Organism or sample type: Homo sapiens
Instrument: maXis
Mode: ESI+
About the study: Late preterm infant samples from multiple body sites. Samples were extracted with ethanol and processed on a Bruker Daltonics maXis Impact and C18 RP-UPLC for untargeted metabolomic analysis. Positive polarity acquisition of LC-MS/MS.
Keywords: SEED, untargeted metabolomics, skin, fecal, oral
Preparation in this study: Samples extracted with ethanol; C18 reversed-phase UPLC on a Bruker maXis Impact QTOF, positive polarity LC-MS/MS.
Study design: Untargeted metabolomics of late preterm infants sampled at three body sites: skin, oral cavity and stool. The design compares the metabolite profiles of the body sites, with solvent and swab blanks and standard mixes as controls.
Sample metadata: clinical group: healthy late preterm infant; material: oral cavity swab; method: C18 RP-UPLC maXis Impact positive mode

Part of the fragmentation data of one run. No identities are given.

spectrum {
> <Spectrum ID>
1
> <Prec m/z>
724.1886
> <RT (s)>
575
Product m/z	Relative intensity
117.0925	1.00
157.1240	0.52
175.1363	0.46
313.1958	0.47
351.2231	0.57
380.2465	0.45
389.2569	0.95
409.2719	0.85
438.2962	0.65
447.2985	0.74
467.3143	0.70
467.8115	0.50
496.3364	0.83
496.8368	0.54
525.3578	0.80
525.8620	0.42
563.3810	0.79
583.4020	0.53
621.4294	0.57
679.4630	0.52
721.4862	0.46
722.4930	0.53
}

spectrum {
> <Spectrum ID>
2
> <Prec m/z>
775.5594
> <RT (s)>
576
Product m/z	Relative intensity
99.0817	0.24
108.0875	0.17
115.0771	0.21
117.0933	1.00
157.1227	0.42
175.1351	0.82
186.1258	0.27
215.1492	0.17
233.1781	0.48
313.2030	0.18
331.2147	0.25
389.2537	0.58
447.2995	0.49
448.3042	0.14
505.3390	0.43
563.3835	0.49
564.3843	0.15
621.4268	0.53
622.4293	0.16
679.4654	0.32
737.5137	0.31
738.5081	0.16
}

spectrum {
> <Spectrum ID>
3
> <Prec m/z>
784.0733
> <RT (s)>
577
Product m/z	Relative intensity
99.0824	0.27
115.0764	0.24
117.0930	0.79
157.1058	0.44
157.1234	0.41
175.1360	0.68
184.0760	1.00
186.1266	0.45
215.1490	0.23
233.1777	0.39
291.2191	0.20
331.2177	0.25
389.2565	0.61
447.2971	0.97
448.3000	0.22
505.3379	0.78
563.3815	0.67
621.4263	0.62
622.4281	0.21
679.4691	0.54
680.4730	0.21
737.5096	0.40
}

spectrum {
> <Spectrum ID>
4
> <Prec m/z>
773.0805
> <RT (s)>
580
Product m/z	Relative intensity
87.0443	0.19
99.0821	0.31
115.0771	0.58
117.0925	1.00
157.1059	0.28
157.1245	0.39
175.1355	0.75
186.1265	0.23
233.1775	0.48
313.2023	0.27
331.2137	0.32
389.2553	0.71
447.2990	0.81
448.3017	0.22
503.3253	0.19
505.3405	0.65
506.3434	0.24
563.3831	0.66
564.3860	0.20
621.4255	0.54
679.4688	0.49
737.5104	0.43
}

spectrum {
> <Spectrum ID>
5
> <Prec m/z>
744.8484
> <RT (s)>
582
Product m/z	Relative intensity
89.0616	0.08
93.0384	0.03
101.0617	0.03
119.0549	0.05
133.0873	0.13
147.0500	0.03
163.0825	0.05
167.0581	0.02
177.1140	0.03
184.0760	0.04
191.0713	0.02
207.1073	0.02
239.0985	0.02
337.0987	0.02
351.2167	0.02
365.1454	0.02
423.3661	0.02
605.5546	0.02
741.5765	0.04
742.5040	0.05
743.0062	0.04
744.8506	1.00
}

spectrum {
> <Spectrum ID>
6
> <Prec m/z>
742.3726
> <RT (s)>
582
Product m/z	Relative intensity
89.0615	0.66
115.0763	0.60
119.0541	0.60
133.0870	1.00
134.0930	0.27
145.0694	0.47
147.0458	0.59
149.0497	0.26
163.0807	0.73
167.0578	0.47
175.1348	0.30
177.1157	0.42
207.1104	0.49
225.0458	0.39
232.1225	0.37
299.0624	0.26
331.1708	0.31
337.1067	0.79
438.2899	0.30
739.5012	0.49
739.5624	0.70
740.5868	0.57
}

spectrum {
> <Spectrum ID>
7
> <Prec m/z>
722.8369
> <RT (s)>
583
Product m/z	Relative intensity
99.0825	0.07
117.0918	0.10
119.0530	0.07
133.0885	0.09
175.1358	0.09
186.1278	0.14
331.2121	0.07
351.2296	0.12
380.2518	0.08
389.2557	0.08
409.2723	0.18
438.2920	0.16
447.2965	0.11
467.3133	0.17
496.3347	0.12
496.8377	0.08
505.3386	0.07
525.3599	0.09
563.3812	0.08
621.4266	0.11
679.4674	0.09
722.8370	1.00
}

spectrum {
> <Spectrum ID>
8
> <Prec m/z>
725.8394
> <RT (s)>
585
Product m/z	Relative intensity
117.0925	0.06
380.2498	0.06
389.2570	0.05
409.2704	0.05
438.2942	0.07
447.2988	0.07
467.3151	0.10
467.8197	0.05
496.3372	0.07
505.3405	0.04
525.3563	0.06
525.8652	0.04
554.3805	0.04
563.3822	0.05
583.4011	0.04
621.4194	0.05
679.4639	0.04
680.4713	0.04
722.3277	0.05
722.8402	0.06
723.3456	0.04
725.8393	1.00
}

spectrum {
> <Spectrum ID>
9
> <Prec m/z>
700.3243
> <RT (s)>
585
Product m/z	Relative intensity
87.0462	0.10
117.0925	0.20
133.0889	0.10
135.1227	0.06
147.0487	0.12
157.1266	0.08
175.1341	0.12
184.0776	0.14
282.2792	0.08
337.1071	0.16
365.1345	0.07
697.5651	0.16
700.3243	1.00
}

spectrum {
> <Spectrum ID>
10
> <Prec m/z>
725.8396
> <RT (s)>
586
Product m/z	Relative intensity
117.0929	0.08
175.1363	0.03
186.1270	0.05
351.2309	0.05
380.7515	0.05
389.2523	0.04
409.2715	0.06
438.2960	0.09
447.2983	0.08
467.3181	0.08
467.8182	0.04
496.3310	0.05
496.8387	0.06
505.3365	0.06
525.8604	0.05
554.3804	0.05
563.3849	0.05
621.4221	0.05
679.4706	0.06
680.4719	0.04
722.3309	0.03
725.8400	1.00
}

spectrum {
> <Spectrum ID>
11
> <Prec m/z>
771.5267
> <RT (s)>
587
Product m/z	Relative intensity
81.0336	0.03
87.0484	0.04
99.0833	0.05
115.0752	0.03
117.0926	0.03
175.1349	0.04
233.1793	0.06
337.1083	0.03
355.0746	0.03
417.2466	0.03
447.3069	0.07
475.2917	0.03
505.3373	0.05
563.3807	0.04
621.4263	0.03
679.4697	0.04
737.5022	0.03
767.8691	0.03
768.8662	0.03
769.5320	0.05
769.5818	0.03
771.5248	1.00
}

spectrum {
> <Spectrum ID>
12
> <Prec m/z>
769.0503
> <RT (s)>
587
Product m/z	Relative intensity
87.0450	1.00
99.0803	0.33
117.0941	0.82
157.1275	0.43
175.1301	0.42
337.1101	0.77
365.1391	0.54
417.2531	0.63
447.2939	0.40
737.5032	0.45
766.5641	0.45
767.3597	0.67
767.5166	0.56
}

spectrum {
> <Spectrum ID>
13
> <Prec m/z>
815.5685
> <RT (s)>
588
Product m/z	Relative intensity
99.0829	0.02
117.0921	0.05
157.1054	0.02
157.1224	0.02
175.1353	0.04
186.1259	0.03
233.1778	0.03
313.2006	0.02
331.2119	0.02
389.2546	0.05
447.2997	0.06
505.3395	0.05
506.3428	0.02
563.3802	0.06
564.3803	0.03
621.4254	0.05
679.4651	0.04
680.4663	0.02
737.5083	0.04
738.5110	0.02
795.5482	0.03
815.5705	1.00
}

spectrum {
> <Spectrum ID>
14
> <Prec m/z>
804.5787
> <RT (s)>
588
Product m/z	Relative intensity
99.0823	0.21
108.0876	0.21
115.0771	0.26
117.0926	0.81
157.1240	0.48
175.1357	0.58
186.1259	0.25
233.1787	0.41
331.2145	0.20
389.2544	0.50
447.2972	0.68
505.3416	0.63
506.3479	0.18
563.3832	0.42
621.4242	0.43
679.4656	0.49
680.4731	0.21
737.5098	0.34
738.5167	0.19
795.5488	0.28
796.5534	0.19
802.8990	1.00
}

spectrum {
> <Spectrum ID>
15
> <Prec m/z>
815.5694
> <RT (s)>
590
Product m/z	Relative intensity
115.0767	0.02
117.0925	0.05
157.1059	0.03
157.1232	0.02
175.1353	0.04
186.1272	0.04
215.1476	0.02
233.1764	0.03
313.2002	0.02
331.2132	0.01
389.2556	0.05
447.2965	0.05
505.3392	0.06
506.3429	0.02
563.3791	0.05
564.3849	0.02
621.4222	0.05
622.4274	0.02
679.4683	0.04
737.5079	0.03
795.5532	0.02
815.5700	1.00
}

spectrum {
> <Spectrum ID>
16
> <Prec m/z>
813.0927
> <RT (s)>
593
Product m/z	Relative intensity
99.0820	0.33
115.0768	0.36
117.0927	0.94
157.1068	0.35
157.1241	0.44
175.1352	0.78
186.1262	0.60
215.1479	0.33
233.1780	0.43
331.2132	0.29
389.2549	0.83
447.2987	1.00
448.3017	0.29
505.3400	0.90
506.3426	0.32
563.3828	0.90
564.3882	0.30
621.4232	0.76
622.4249	0.29
679.4658	0.76
737.5073	0.56
795.5523	0.41
}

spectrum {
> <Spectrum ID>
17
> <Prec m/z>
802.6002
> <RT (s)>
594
Product m/z	Relative intensity
99.0817	0.34
115.0766	0.41
117.0927	0.88
157.1068	0.36
157.1234	0.42
175.1350	1.00
186.1261	0.36
233.1770	0.51
313.2018	0.25
331.2135	0.28
389.2553	0.77
447.2981	0.88
505.3399	0.81
561.3655	0.21
563.3792	0.65
621.4243	0.63
679.4668	0.56
680.4701	0.22
737.5089	0.36
795.5536	0.32
800.5460	0.72
801.0500	0.71
}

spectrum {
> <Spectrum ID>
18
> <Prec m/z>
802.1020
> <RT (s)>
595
Product m/z	Relative intensity
99.0821	0.16
115.0765	0.20
117.0928	0.51
157.1063	0.16
157.1233	0.12
175.1347	0.39
186.1266	0.14
233.1772	0.22
313.2007	0.10
331.2138	0.11
389.2550	0.37
447.2980	0.43
448.3017	0.12
503.3261	0.11
505.3399	0.26
561.3644	0.11
563.3808	0.36
621.4225	0.27
679.4663	0.27
737.5088	0.21
795.5502	0.19
800.5447	1.00
}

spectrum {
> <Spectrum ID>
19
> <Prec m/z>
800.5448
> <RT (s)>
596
Product m/z	Relative intensity
87.0451	0.10
115.0766	0.10
117.0922	0.27
157.1057	0.08
157.1246	0.16
175.1348	0.21
186.1257	0.09
233.1752	0.15
313.2017	0.08
389.2517	0.14
447.2957	0.23
467.3173	0.07
496.8391	0.08
505.3395	0.16
525.3552	0.08
554.3799	0.07
563.3830	0.13
621.4246	0.12
679.4698	0.16
737.5080	0.10
795.5529	0.11
800.5452	1.00
}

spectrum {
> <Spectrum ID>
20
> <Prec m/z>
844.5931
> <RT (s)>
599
Product m/z	Relative intensity
99.0821	0.03
117.0925	0.05
157.1245	0.02
175.1350	0.05
186.1262	0.04
215.1504	0.02
233.1759	0.02
331.2171	0.04
389.2551	0.06
447.2967	0.07
505.3425	0.07
506.3444	0.03
563.3846	0.08
621.4255	0.06
622.4225	0.03
679.4705	0.06
680.4691	0.02
737.5060	0.06
738.5089	0.03
795.5444	0.04
796.5520	0.02
844.5907	1.00
}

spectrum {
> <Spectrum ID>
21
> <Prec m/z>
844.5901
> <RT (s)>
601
Product m/z	Relative intensity
99.0808	0.02
117.0923	0.06
157.1075	0.04
175.1350	0.05
186.1258	0.04
215.1476	0.02
233.1765	0.03
331.2113	0.02
389.2515	0.05
447.2960	0.07
505.3386	0.05
506.3452	0.02
563.3792	0.07
621.4223	0.07
622.4241	0.03
679.4669	0.05
680.4684	0.02
737.5073	0.05
738.5187	0.02
795.5487	0.03
796.5558	0.02
844.5900	1.00
}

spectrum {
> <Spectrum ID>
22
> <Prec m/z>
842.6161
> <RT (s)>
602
Product m/z	Relative intensity
99.0816	0.29
115.0769	0.30
117.0930	0.80
157.1076	0.39
157.1240	0.54
175.1353	0.87
186.1264	0.70
215.1478	0.29
233.1757	0.48
331.2126	0.22
389.2548	0.69
447.2961	1.00
505.3398	0.92
506.3414	0.24
563.3813	0.66
621.4235	0.82
622.4223	0.23
679.4635	0.70
680.4684	0.26
737.5070	0.51
738.5112	0.31
795.5545	0.42
}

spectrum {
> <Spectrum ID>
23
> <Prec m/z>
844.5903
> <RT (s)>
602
Product m/z	Relative intensity
99.0812	0.02
117.0921	0.05
157.1047	0.02
157.1236	0.03
175.1347	0.04
186.1266	0.04
215.1482	0.02
233.1769	0.02
331.2130	0.02
389.2526	0.05
447.2972	0.07
448.2983	0.02
505.3391	0.06
563.3817	0.06
564.3842	0.02
621.4243	0.07
622.4261	0.02
679.4672	0.06
680.4718	0.02
737.5104	0.04
795.5510	0.03
844.5905	1.00
}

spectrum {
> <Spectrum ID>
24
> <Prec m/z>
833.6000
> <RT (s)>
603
Product m/z	Relative intensity
99.0813	0.28
108.0873	0.20
115.0773	0.41
117.0921	1.00
157.1088	0.27
157.1238	0.42
175.1351	0.83
186.1256	0.37
233.1772	0.43
291.2181	0.19
331.2129	0.25
389.2550	0.61
447.2973	0.70
448.3004	0.20
505.3375	0.56
561.3652	0.21
563.3826	0.44
564.3856	0.20
621.4235	0.58
679.4677	0.48
737.5066	0.35
795.5497	0.31
}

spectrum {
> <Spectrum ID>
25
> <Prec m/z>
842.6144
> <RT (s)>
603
Product m/z	Relative intensity
115.0759	0.27
117.0923	0.94
157.1053	0.47
157.1231	0.57
175.1345	0.79
186.1260	0.62
215.1471	0.41
233.1771	0.42
331.2136	0.27
389.2550	0.64
447.2968	0.71
505.3379	1.00
563.3819	1.00
564.3868	0.28
621.4234	0.73
622.4238	0.28
679.4659	0.88
680.4681	0.35
737.5089	0.59
738.5112	0.33
795.5465	0.41
796.5490	0.27
}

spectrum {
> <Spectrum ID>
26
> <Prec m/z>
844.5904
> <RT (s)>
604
Product m/z	Relative intensity
99.0822	0.02
117.0926	0.05
157.1059	0.03
157.1226	0.02
175.1342	0.04
186.1261	0.04
215.1472	0.02
233.1775	0.02
244.1685	0.02
331.2133	0.02
389.2556	0.05
447.2981	0.07
505.3392	0.06
506.3436	0.02
563.3817	0.06
621.4247	0.05
622.4243	0.02
679.4658	0.06
680.4698	0.02
737.5107	0.04
795.5496	0.03
844.5894	1.00
}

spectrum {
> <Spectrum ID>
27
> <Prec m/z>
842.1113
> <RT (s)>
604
Product m/z	Relative intensity
99.0818	0.34
115.0773	0.37
117.0927	0.88
157.1064	0.41
157.1232	0.47
175.1353	0.90
186.1264	0.47
215.1476	0.29
233.1770	0.52
331.2123	0.27
389.2544	0.69
447.2969	0.94
448.3025	0.24
505.3398	1.00
506.3412	0.34
563.3816	0.85
621.4227	0.81
679.4656	0.80
680.4678	0.31
737.5074	0.67
738.5128	0.27
795.5511	0.43
}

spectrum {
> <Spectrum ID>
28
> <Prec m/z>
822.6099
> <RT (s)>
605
Product m/z	Relative intensity
87.0446	0.27
99.0811	0.28
101.0970	0.06
108.0873	0.77
115.0765	0.49
117.0925	1.00
137.1084	0.36
157.1238	0.47
159.1399	0.07
166.1304	0.16
175.1347	0.88
176.1368	0.09
195.1498	0.08
215.1659	0.06
233.1776	0.42
291.2212	0.12
309.2329	0.06
337.1051	0.08
349.2621	0.07
367.2745	0.08
368.2788	0.06
425.3130	0.12
}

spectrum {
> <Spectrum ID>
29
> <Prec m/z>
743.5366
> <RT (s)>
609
Product m/z	Relative intensity
115.0763	0.51
117.0928	0.96
157.1075	0.47
175.1359	0.98
186.1266	0.78
233.1733	0.48
380.2482	0.78
389.2527	0.76
409.2675	0.96
438.2895	1.00
447.2943	0.97
467.3130	0.88
467.8161	0.54
496.3320	0.96
496.8352	0.59
505.3390	0.77
525.3531	0.80
554.3755	0.47
563.3813	0.67
621.4294	0.95
679.4654	0.79
737.5068	0.57
}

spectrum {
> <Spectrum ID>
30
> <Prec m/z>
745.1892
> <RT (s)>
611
Product m/z	Relative intensity
117.0927	0.10
157.1228	0.06
175.1349	0.08
380.2498	0.05
389.2587	0.09
409.2705	0.09
409.7736	0.06
438.2917	0.12
447.2964	0.11
467.3154	0.14
467.8137	0.08
496.3276	0.08
505.3429	0.07
525.3547	0.08
525.8581	0.04
554.3795	0.05
563.3791	0.07
612.4202	0.05
621.4246	0.09
679.4702	0.08
737.5113	0.08
745.1873	1.00
}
